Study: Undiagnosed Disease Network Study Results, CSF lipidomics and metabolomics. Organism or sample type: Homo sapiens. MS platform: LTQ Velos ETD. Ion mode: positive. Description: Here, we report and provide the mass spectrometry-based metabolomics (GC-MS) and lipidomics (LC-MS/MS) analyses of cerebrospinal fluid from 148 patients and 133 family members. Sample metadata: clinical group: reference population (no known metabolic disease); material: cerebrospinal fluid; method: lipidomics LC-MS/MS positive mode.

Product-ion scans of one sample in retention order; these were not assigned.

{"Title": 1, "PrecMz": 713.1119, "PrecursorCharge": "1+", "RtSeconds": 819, "data": [[147.066,24],[149.045,62],[221.085,35],[400.984,13],[402.984,21],[460.950,11],[462.950,27],[534.971,19],[535.972,23],[536.969,100]]}

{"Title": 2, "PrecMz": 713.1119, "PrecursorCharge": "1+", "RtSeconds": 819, "data": [[221.085,15],[415.014,7],[417.101,7],[488.949,7],[491.001,23],[550.003,9],[550.959,33],[623.083,8],[624.005,11],[624.973,100]]}

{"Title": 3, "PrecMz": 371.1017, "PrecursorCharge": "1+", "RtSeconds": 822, "data": [[149.045,6],[267.000,63],[268.979,4],[281.052,10],[285.010,100],[299.062,6],[355.071,84]]}

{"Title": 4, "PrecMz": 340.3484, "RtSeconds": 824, "data": [[213.228,4],[269.283,4],[303.320,4],[304.330,38],[305.314,47],[322.371,74],[323.365,100]]}

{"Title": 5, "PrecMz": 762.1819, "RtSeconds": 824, "data": [[147.066,15],[149.045,45],[221.085,32],[239.095,8],[281.050,11],[400.985,27],[415.039,9],[424.309,12],[460.952,32],[534.971,100]]}

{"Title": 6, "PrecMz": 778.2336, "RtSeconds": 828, "data": [[373.092,12],[431.045,10],[439.326,15],[440.329,26],[441.198,15],[445.180,8],[447.116,11],[505.155,21],[521.265,9],[742.982,100]]}

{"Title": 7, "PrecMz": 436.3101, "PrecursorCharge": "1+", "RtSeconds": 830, "data": [[98.975,4],[376.289,100],[394.300,19],[436.311,87]]}

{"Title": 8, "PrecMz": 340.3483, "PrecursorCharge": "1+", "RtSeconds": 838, "data": [[305.354,46],[322.327,16],[323.345,100]]}

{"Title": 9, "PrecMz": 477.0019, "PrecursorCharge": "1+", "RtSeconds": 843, "data": [[172.084,29],[285.003,14],[401.363,10],[417.239,16],[418.688,12],[419.410,13],[458.555,26],[459.276,100],[460.036,92],[461.016,40]]}

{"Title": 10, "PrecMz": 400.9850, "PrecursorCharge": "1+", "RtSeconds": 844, "data": [[123.124,11],[256.736,12],[299.312,30],[300.167,46],[301.187,11],[327.182,23],[341.220,28],[343.284,19],[383.340,64],[385.886,100]]}

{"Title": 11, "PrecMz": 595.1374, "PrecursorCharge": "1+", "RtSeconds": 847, "data": [[419.209,16],[475.150,18],[535.269,13],[537.227,15],[539.274,100],[563.052,33],[576.572,10],[577.407,24],[579.049,81],[586.053,21]]}

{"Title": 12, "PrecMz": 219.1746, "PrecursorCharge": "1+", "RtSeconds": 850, "data": [[158.972,4],[177.230,4],[201.127,11],[203.135,100]]}

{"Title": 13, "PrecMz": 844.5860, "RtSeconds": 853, "data": [[408.336,23],[626.314,100],[644.149,40],[784.527,21],[785.246,19],[788.486,92],[808.652,31],[824.529,25],[826.429,50],[827.513,28]]}

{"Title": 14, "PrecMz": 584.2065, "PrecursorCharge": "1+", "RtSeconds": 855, "data": [[237.072,19],[238.082,7],[239.059,12],[373.086,5],[534.345,17],[535.110,100]]}

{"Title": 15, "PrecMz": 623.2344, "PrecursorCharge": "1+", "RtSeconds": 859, "data": [[166.217,23],[185.146,27],[313.382,58],[435.369,28],[547.590,70],[567.424,27],[576.882,30],[605.493,54],[614.857,100],[615.476,51]]}

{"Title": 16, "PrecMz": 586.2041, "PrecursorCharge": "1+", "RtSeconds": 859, "data": [[237.080,67],[238.081,45],[239.077,100],[240.078,25],[241.073,14],[313.097,6]]}

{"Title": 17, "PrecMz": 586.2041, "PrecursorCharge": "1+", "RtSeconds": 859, "data": [[237.119,8],[238.068,7],[239.079,16],[536.385,16],[537.169,100]]}

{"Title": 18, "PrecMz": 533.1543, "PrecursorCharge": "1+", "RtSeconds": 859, "data": [[163.061,12],[207.033,6],[221.085,10],[223.028,5],[225.043,12],[237.080,100],[241.038,6],[311.099,43],[341.018,6]]}

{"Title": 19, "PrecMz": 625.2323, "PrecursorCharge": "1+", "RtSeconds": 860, "data": [[189.178,8],[221.096,12],[314.356,6],[331.209,17],[387.168,100],[535.549,5],[565.435,13],[568.751,11],[569.527,24],[607.490,16]]}

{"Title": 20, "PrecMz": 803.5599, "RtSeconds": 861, "data": [[203.168,5],[204.123,5],[219.149,100],[220.181,71],[221.146,19],[561.149,5],[729.902,10],[730.605,7],[785.562,19],[786.470,71]]}

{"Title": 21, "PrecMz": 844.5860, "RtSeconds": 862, "data": [[408.324,20],[626.191,24],[644.322,9],[657.586,9],[759.403,10],[805.081,17],[808.614,9],[815.686,9],[826.301,10],[844.592,100]]}

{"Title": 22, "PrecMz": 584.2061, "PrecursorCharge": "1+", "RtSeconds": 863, "data": [[237.080,100],[238.080,33],[239.076,54],[313.096,7]]}

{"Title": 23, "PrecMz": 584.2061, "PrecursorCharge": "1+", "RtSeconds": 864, "data": [[237.107,14],[238.075,6],[239.103,10],[373.115,4],[535.088,100]]}

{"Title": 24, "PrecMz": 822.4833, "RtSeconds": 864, "data": [[386.102,11],[518.352,4],[604.291,100],[766.416,20],[786.126,4],[794.540,7],[804.444,5]]}

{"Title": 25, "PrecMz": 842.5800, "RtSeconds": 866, "data": [[656.336,36],[670.287,52],[712.462,69],[722.444,34],[783.729,100],[784.513,36],[786.450,51],[799.346,37],[800.257,48],[824.588,65]]}

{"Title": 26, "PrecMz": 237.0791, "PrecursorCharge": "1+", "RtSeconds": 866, "data": [[105.121,10],[137.083,7],[152.169,6],[163.136,9],[179.213,12],[194.968,9],[213.011,5],[218.990,100]]}

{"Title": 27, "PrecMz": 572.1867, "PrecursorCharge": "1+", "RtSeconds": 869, "data": [[237.080,100],[238.081,30],[239.076,57]]}

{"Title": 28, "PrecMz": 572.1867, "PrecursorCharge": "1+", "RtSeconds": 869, "data": [[237.085,100],[238.100,46],[239.070,79],[311.213,13],[312.081,5],[313.173,14],[554.486,6],[555.282,5],[563.154,14]]}

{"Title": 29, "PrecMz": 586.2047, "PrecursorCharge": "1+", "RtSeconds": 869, "data": [[237.080,65],[238.081,39],[239.076,100],[240.078,21],[241.072,13],[313.096,8]]}

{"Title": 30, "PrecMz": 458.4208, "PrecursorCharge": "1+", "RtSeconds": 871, "data": [[156.113,4],[174.129,30],[325.312,52],[440.442,6],[458.426,100]]}

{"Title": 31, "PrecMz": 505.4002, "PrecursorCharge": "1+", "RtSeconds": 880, "data": [[385.281,13],[407.373,13],[421.003,14],[445.233,38],[447.298,29],[461.168,14],[487.361,59],[488.411,50],[496.825,100],[497.461,45]]}

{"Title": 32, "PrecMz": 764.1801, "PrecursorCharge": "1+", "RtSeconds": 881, "data": [[657.231,11],[729.015,14],[746.563,39],[747.195,100]]}

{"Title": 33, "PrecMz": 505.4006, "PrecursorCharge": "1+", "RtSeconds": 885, "data": [[407.222,12],[417.389,10],[420.065,7],[420.929,7],[445.127,14],[447.027,16],[469.428,8],[487.338,36],[488.338,24],[497.138,100]]}

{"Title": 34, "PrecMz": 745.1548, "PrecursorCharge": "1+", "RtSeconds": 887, "data": [[623.105,31],[654.603,9],[655.223,62],[660.079,9],[685.421,10],[697.158,16],[711.080,37],[727.074,100],[727.765,40],[728.639,16]]}

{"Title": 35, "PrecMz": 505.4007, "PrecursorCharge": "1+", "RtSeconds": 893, "data": [[417.076,12],[420.224,18],[445.137,25],[447.419,10],[461.076,11],[487.211,44],[488.305,23],[489.150,10],[496.796,100],[497.438,36]]}

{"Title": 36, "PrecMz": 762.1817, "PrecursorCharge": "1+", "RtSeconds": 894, "data": [[149.045,38],[223.064,24],[281.052,29],[299.062,17],[355.071,40],[400.985,100],[415.038,24],[418.996,23],[475.004,41],[489.057,22]]}

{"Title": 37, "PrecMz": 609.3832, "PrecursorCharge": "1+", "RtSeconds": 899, "data": [[363.236,24],[419.291,60],[475.324,100],[524.158,14],[549.176,42],[551.184,35],[553.277,34],[573.060,13],[591.444,40],[592.408,39]]}

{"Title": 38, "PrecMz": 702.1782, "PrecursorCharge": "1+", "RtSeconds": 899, "data": [[149.045,41],[223.064,39],[281.052,63],[299.062,37],[355.071,76],[371.066,87],[415.037,97],[445.084,100],[460.952,55],[519.103,59]]}

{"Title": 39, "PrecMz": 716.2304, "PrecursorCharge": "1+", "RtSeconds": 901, "data": [[223.064,15],[237.080,63],[267.000,14],[281.052,24],[285.011,23],[299.062,16],[341.019,49],[355.071,100],[359.030,32],[429.090,16]]}

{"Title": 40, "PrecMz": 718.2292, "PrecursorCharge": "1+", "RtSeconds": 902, "data": [[237.080,88],[239.077,32],[281.051,33],[285.010,31],[341.018,44],[343.016,47],[355.071,85],[356.071,54],[357.068,100],[361.027,30]]}

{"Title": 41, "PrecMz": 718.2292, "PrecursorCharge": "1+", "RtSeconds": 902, "data": [[373.057,16],[429.053,21],[430.094,18],[431.047,42],[445.062,15],[447.071,27],[652.960,14],[668.182,20],[669.100,100],[683.138,49]]}

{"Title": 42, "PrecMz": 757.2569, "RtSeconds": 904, "data": [[493.446,24],[513.342,23],[697.312,100],[699.194,29],[713.158,22],[717.683,20],[720.684,28],[721.396,26],[738.817,32],[739.727,42]]}

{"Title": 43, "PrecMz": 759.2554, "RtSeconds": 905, "data": [[385.467,36],[439.188,39],[504.100,36],[629.289,31],[699.434,49],[701.432,55],[721.177,29],[723.622,100],[730.334,66],[741.195,79]]}

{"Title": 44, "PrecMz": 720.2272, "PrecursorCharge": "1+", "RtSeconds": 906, "data": [[373.161,12],[431.051,25],[432.170,16],[433.054,18],[447.131,13],[449.113,14],[655.203,10],[670.138,17],[671.137,100],[685.244,41]]}

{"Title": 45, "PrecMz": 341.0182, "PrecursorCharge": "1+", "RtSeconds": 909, "data": [[137.031,12],[209.239,17],[281.218,19],[295.288,10],[299.075,16],[305.215,23],[323.209,83],[324.845,100],[326.002,87],[327.032,9]]}

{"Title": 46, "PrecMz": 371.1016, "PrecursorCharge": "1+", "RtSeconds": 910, "data": [[149.045,5],[267.000,64],[268.979,4],[281.051,10],[285.010,100],[299.062,6],[355.071,84]]}

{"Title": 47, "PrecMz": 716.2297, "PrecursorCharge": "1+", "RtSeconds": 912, "data": [[149.045,12],[223.064,13],[237.080,60],[281.051,27],[285.010,24],[299.062,19],[341.018,49],[355.070,100],[359.029,34],[429.089,14]]}

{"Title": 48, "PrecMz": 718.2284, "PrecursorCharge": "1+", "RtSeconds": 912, "data": [[373.033,13],[429.049,21],[430.147,14],[431.079,44],[445.139,14],[447.089,35],[653.184,13],[668.523,29],[669.134,100],[683.228,57]]}

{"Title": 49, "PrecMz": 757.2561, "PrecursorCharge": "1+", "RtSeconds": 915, "data": [[534.942,19],[669.029,38],[670.143,23],[672.293,18],[697.571,35],[698.635,26],[699.361,52],[713.197,21],[739.443,100],[740.477,21]]}

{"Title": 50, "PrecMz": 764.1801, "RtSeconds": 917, "data": [[147.066,8],[149.045,31],[221.086,11],[323.141,4],[460.948,5],[462.949,17],[534.971,20],[535.972,22],[536.969,100]]}

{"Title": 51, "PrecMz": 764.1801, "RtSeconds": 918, "data": [[656.252,4],[657.073,25],[713.144,9],[729.129,15],[746.122,20],[747.085,100],[747.744,6]]}

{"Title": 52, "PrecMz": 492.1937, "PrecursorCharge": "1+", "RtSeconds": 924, "data": [[237.083,100],[311.093,12],[371.084,7],[385.119,4],[447.317,32],[475.156,5]]}

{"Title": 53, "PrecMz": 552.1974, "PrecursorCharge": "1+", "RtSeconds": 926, "data": [[467.018,6],[470.380,25],[492.159,10],[494.149,7],[495.277,10],[496.270,39],[503.109,15],[533.530,8],[535.137,100],[543.800,7]]}

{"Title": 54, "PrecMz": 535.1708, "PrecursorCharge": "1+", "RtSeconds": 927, "data": [[280.970,14],[450.978,10],[475.557,6],[476.362,5],[478.238,5],[500.462,10],[502.960,13],[518.059,56],[519.108,100],[527.168,10]]}

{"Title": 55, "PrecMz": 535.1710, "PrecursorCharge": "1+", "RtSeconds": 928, "data": [[309.206,9],[415.170,5],[457.207,5],[473.356,5],[475.095,7],[477.215,15],[517.217,100],[518.130,23],[526.304,5],[527.021,18]]}

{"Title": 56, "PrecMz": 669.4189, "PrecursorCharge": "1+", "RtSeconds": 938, "data": [[105.045,13],[183.831,14],[209.888,13],[221.004,13],[423.242,14],[499.242,100],[520.577,12],[538.399,14],[555.304,84],[665.281,15]]}

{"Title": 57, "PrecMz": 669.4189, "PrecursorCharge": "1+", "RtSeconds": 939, "data": [[425.315,5],[609.271,12],[610.858,8],[611.503,47],[613.232,7],[624.881,6],[651.370,14],[652.399,5],[661.140,4],[669.420,100]]}

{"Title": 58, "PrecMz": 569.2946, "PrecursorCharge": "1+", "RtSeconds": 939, "data": [[401.108,18],[457.170,100],[513.233,15]]}

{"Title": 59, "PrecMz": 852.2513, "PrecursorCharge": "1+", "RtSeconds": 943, "data": [[355.153,14],[356.090,10],[357.087,14],[371.125,6],[431.129,7],[447.194,8],[505.148,7],[815.807,8],[816.613,14],[817.214,100]]}

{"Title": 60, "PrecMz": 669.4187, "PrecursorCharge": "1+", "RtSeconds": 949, "data": [[109.994,39],[177.042,39],[193.241,39],[208.005,59],[236.932,39],[284.870,45],[353.194,45],[450.449,39],[499.250,100],[555.305,70]]}

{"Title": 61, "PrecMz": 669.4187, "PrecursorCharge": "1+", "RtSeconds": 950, "data": [[283.194,26],[311.308,27],[537.342,25],[539.210,61],[581.251,35],[609.305,63],[610.509,23],[611.462,60],[613.451,51],[651.412,100]]}

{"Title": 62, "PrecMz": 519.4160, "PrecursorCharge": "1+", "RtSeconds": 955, "data": [[90.957,80],[123.043,94],[218.064,97],[258.981,75],[313.165,100],[400.082,82],[461.415,89]]}

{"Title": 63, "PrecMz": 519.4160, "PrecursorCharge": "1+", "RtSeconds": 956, "data": [[221.110,13],[434.343,12],[459.230,32],[460.297,16],[461.368,27],[475.107,20],[485.290,12],[501.265,100],[502.319,37],[510.784,25]]}

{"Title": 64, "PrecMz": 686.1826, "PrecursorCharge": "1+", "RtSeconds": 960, "data": [[223.064,59],[225.043,17],[267.000,9],[281.052,57],[285.010,17],[299.062,33],[341.019,14],[355.071,100],[359.030,8],[429.090,17]]}

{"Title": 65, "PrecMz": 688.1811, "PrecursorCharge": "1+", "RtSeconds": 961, "data": [[223.064,81],[225.056,29],[281.052,64],[282.052,26],[283.049,39],[299.061,40],[301.060,26],[355.071,82],[356.071,55],[357.068,100]]}

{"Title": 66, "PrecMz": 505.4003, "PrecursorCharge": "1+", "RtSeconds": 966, "data": [[304.967,8],[420.833,8],[423.313,10],[445.169,18],[447.388,9],[461.366,8],[487.387,42],[488.464,35],[496.947,100],[505.393,80]]}

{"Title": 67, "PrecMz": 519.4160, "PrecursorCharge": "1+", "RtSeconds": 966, "data": [[429.124,17],[435.208,18],[459.143,34],[460.739,17],[461.457,21],[483.377,16],[501.530,100],[502.295,22],[503.135,48],[510.461,21]]}

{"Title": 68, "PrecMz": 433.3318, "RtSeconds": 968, "data": [[85.087,37],[127.090,69],[141.123,68],[148.990,22],[275.139,100],[289.088,92],[293.221,26],[307.205,22],[415.334,15],[416.219,16]]}

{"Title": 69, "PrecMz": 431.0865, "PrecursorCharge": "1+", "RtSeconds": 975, "data": [[341.068,16],[342.056,17],[343.034,100],[360.996,12]]}

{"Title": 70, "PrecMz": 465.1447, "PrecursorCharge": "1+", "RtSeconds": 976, "data": [[149.046,10],[151.042,11],[342.019,32],[343.017,46],[344.016,100],[360.030,12],[361.027,32],[362.027,59],[404.322,27],[432.087,30]]}

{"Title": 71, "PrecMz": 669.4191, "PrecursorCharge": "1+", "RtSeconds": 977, "data": [[397.162,4],[539.356,5],[551.228,4],[584.001,4],[609.354,10],[611.343,100],[612.165,9]]}

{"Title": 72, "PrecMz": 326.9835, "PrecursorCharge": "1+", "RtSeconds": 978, "data": [[310.963,1],[311.960,1],[326.985,100]]}

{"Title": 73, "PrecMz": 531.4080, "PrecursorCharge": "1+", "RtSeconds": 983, "data": [[111.101,9],[167.156,5],[185.154,4],[273.173,43],[291.137,32],[345.172,100],[513.326,48]]}

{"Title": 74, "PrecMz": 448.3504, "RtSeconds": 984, "data": [[99.076,8],[141.110,25],[142.080,14],[289.120,24],[290.123,32],[307.211,5],[308.220,7],[432.004,100]]}

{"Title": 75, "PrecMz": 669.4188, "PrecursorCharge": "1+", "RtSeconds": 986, "data": [[238.281,6],[297.315,10],[428.960,8],[455.244,7],[555.512,12],[609.417,15],[611.392,100],[620.301,67],[627.084,6],[651.414,12]]}

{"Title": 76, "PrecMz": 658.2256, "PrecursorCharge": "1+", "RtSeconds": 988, "data": [[163.061,7],[237.080,100],[238.081,32],[239.077,42],[311.099,5],[313.096,4]]}

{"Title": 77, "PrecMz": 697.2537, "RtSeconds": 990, "data": [[351.177,27],[401.228,100],[403.241,40],[495.199,28],[599.435,40],[638.560,47],[639.523,32],[665.501,29],[679.562,35],[680.407,47]]}

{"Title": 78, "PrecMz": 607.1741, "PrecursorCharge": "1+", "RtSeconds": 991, "data": [[149.045,17],[163.061,100],[181.072,16],[221.085,10],[225.044,17],[237.080,57],[281.052,31],[299.063,19],[311.099,23],[341.019,7]]}

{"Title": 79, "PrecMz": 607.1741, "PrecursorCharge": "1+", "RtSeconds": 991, "data": [[133.012,6],[149.008,5],[163.020,76],[180.987,5],[237.054,100],[311.068,81],[385.058,82]]}

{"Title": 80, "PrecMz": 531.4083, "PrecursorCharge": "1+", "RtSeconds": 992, "data": [[111.126,10],[167.170,4],[185.199,4],[273.153,44],[291.165,30],[345.164,100],[513.351,55]]}

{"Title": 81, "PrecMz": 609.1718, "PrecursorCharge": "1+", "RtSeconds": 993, "data": [[149.045,19],[163.061,100],[164.061,14],[165.057,22],[181.071,18],[225.043,15],[237.080,47],[239.077,20],[281.052,19],[283.049,16]]}

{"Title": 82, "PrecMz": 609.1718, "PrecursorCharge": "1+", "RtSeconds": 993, "data": [[163.058,95],[237.121,100],[238.053,37],[239.021,51],[311.046,55],[312.073,27],[313.112,57],[385.099,43],[386.105,31],[387.083,85]]}

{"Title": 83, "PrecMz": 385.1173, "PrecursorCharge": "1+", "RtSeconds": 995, "data": [[149.045,16],[163.061,100],[181.071,16],[237.080,5],[281.052,45],[297.046,7],[299.062,26],[385.118,5]]}

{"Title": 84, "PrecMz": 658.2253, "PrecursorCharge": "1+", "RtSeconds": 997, "data": [[163.061,7],[237.080,100],[238.080,31],[239.076,43],[311.098,5]]}

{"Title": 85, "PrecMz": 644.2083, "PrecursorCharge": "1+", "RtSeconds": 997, "data": [[237.080,100],[311.090,18],[371.103,11],[385.074,6]]}

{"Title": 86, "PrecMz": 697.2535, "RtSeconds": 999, "data": [[383.162,40],[467.291,35],[559.330,44],[567.300,100],[599.525,36],[612.118,90],[634.138,43],[661.286,57],[679.394,34],[680.396,34]]}

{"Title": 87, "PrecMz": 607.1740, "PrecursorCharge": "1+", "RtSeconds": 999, "data": [[149.045,17],[163.061,100],[181.072,18],[207.033,6],[221.085,9],[225.043,15],[237.080,55],[281.052,32],[299.062,20],[311.099,24]]}

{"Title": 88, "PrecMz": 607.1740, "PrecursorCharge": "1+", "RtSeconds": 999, "data": [[133.103,6],[163.064,73],[207.050,4],[237.115,100],[281.114,5],[311.090,80],[385.078,77],[551.339,5]]}

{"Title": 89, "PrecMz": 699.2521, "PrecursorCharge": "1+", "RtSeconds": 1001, "data": [[614.061,6],[639.603,6],[640.464,100],[641.452,8],[681.630,10]]}

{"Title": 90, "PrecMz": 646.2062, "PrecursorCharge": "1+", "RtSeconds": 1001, "data": [[237.080,100],[238.080,30],[239.076,44]]}

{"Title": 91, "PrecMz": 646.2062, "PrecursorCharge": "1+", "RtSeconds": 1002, "data": [[237.075,100],[238.053,32],[239.037,50],[311.093,12],[312.155,8],[313.220,12],[371.106,6],[372.172,4],[373.052,11],[387.167,6]]}

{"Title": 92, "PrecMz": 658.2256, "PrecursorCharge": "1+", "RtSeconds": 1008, "data": [[163.061,7],[237.080,100],[238.081,30],[239.077,44],[311.099,4],[313.097,4]]}

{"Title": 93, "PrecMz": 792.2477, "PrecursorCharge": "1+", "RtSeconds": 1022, "data": [[429.132,8],[430.066,8],[431.127,15],[447.133,7],[503.182,14],[504.158,15],[505.076,30],[742.040,11],[743.137,100],[757.157,24]]}

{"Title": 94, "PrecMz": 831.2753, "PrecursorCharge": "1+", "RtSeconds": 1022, "data": [[184.164,19],[311.232,16],[672.643,22],[711.685,100],[746.389,28],[767.697,15],[771.528,44],[773.415,16],[813.571,23],[819.140,21]]}

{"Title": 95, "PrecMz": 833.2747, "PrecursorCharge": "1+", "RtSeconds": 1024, "data": [[400.360,32],[582.522,28],[591.465,30],[692.754,47],[713.901,74],[717.506,35],[745.062,82],[773.475,72],[775.878,48],[815.672,100]]}

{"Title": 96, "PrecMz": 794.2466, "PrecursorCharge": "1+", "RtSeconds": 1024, "data": [[373.214,7],[431.045,10],[447.238,8],[505.120,19],[506.143,14],[507.048,22],[523.153,7],[744.163,19],[745.139,100],[759.190,24]]}

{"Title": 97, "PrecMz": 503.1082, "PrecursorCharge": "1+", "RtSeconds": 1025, "data": [[147.066,29],[149.045,83],[221.085,21],[281.052,100],[299.062,59],[326.967,24],[341.019,21],[344.977,31],[359.029,13],[415.038,48]]}

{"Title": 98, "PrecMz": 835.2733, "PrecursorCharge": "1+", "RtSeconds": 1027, "data": [[603.863,52],[649.591,65],[747.481,52],[748.669,74],[750.517,70],[775.353,60],[777.716,100],[817.042,40],[817.839,35],[818.693,39]]}

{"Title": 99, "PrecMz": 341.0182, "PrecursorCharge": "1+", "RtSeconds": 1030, "data": [[181.107,11],[209.072,31],[253.060,20],[281.137,20],[295.212,10],[305.171,15],[322.184,11],[323.158,78],[325.001,100],[326.050,31]]}

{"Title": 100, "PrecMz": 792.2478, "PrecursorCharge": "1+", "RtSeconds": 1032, "data": [[371.099,9],[429.121,11],[430.411,10],[431.040,12],[447.174,9],[503.043,14],[504.177,14],[505.146,34],[743.041,100],[757.249,22]]}

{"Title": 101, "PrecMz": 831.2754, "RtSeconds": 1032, "data": [[389.451,26],[643.367,26],[644.451,22],[688.469,24],[726.387,19],[770.705,75],[771.519,100],[772.741,38],[785.543,39],[813.526,43]]}

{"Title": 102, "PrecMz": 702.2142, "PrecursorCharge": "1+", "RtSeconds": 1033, "data": [[184.117,12],[503.459,7],[563.221,10],[595.114,100],[641.786,7],[651.195,9],[667.162,45],[684.225,21],[685.134,35],[685.738,52]]}

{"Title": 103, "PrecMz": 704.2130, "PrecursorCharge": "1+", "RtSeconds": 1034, "data": [[184.116,29],[581.020,14],[595.200,24],[596.401,13],[597.182,100],[643.380,16],[668.559,22],[669.278,50],[686.681,15],[695.702,60]]}

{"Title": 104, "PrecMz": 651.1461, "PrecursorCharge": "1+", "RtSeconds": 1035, "data": [[147.066,24],[149.045,73],[221.085,100],[225.044,27],[239.096,29],[341.019,36],[355.071,27],[359.030,20],[400.985,66],[475.005,30]]}

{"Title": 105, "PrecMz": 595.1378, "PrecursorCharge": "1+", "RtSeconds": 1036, "data": [[400.932,17],[403.023,8],[475.112,47],[490.190,16],[491.053,30],[562.581,14],[563.197,100],[577.436,15],[579.116,38],[586.029,9]]}

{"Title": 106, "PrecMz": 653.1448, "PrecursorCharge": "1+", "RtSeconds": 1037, "data": [[147.066,39],[149.045,100],[221.085,94],[222.086,29],[223.081,30],[225.043,27],[239.095,25],[343.016,27],[402.984,65],[477.004,30]]}

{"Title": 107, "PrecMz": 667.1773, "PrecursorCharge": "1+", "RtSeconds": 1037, "data": [[407.258,24],[537.253,27],[582.040,27],[607.428,46],[609.042,40],[621.512,24],[649.335,58],[650.384,23],[651.276,51],[658.981,100]]}

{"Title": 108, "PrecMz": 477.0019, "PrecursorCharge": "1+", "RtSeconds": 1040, "data": [[192.169,23],[303.208,14],[325.305,21],[417.149,23],[419.195,21],[458.334,19],[459.231,100],[460.045,84],[461.102,48],[462.119,21]]}

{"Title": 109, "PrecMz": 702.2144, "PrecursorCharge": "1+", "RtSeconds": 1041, "data": [[434.460,7],[503.355,14],[595.149,100],[596.727,11],[651.284,10],[667.141,48],[675.222,8],[683.757,8],[684.577,37],[685.528,68]]}

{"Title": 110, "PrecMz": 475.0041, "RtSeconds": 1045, "data": [[114.115,2],[116.053,16],[118.134,2],[123.118,2],[149.024,11],[172.116,29],[173.120,3],[391.751,2],[458.973,5],[475.005,100]]}

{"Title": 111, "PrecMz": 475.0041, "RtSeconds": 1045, "data": [[85.084,50],[141.079,86],[169.173,38],[172.097,95],[289.204,100],[303.268,71],[307.175,47],[317.135,58],[439.173,30],[457.221,65]]}

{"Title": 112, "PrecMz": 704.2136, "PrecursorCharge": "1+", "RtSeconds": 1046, "data": [[183.978,48],[597.250,12],[619.317,11],[643.791,12],[646.061,12],[669.503,17],[685.567,13],[686.527,58],[687.540,37],[695.283,100]]}

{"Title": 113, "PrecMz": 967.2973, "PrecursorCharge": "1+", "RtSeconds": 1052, "data": [[740.624,58],[741.550,36],[765.421,33],[879.460,44],[882.401,100],[907.394,64],[908.269,36],[924.562,34],[948.669,36],[949.656,46]]}

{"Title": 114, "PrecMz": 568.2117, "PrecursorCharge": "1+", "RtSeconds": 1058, "data": [[237.070,100],[238.092,41],[239.070,73],[311.141,8],[312.071,4],[313.115,13],[387.123,5],[447.167,8],[551.376,5]]}

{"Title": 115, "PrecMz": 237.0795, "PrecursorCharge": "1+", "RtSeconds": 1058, "data": [[104.069,58],[105.127,11],[135.130,6],[163.171,6],[171.173,6],[175.183,7],[191.153,8],[195.089,7],[209.170,7],[219.115,100]]}

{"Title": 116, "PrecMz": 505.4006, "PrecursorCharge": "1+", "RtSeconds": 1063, "data": [[281.111,14],[283.039,26],[407.288,15],[445.205,25],[447.272,24],[487.441,54],[488.339,31],[496.776,100],[497.502,51],[505.406,96]]}

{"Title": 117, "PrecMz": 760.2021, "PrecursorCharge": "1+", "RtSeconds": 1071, "data": [[223.064,45],[225.043,15],[267.000,14],[281.052,50],[285.010,25],[299.062,31],[341.019,17],[355.071,100],[359.029,10],[429.090,12]]}

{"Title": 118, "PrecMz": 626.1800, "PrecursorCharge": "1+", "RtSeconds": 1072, "data": [[163.061,7],[221.085,17],[237.080,25],[281.052,15],[285.010,7],[299.062,9],[355.071,100],[371.066,6],[400.985,9],[415.038,8]]}
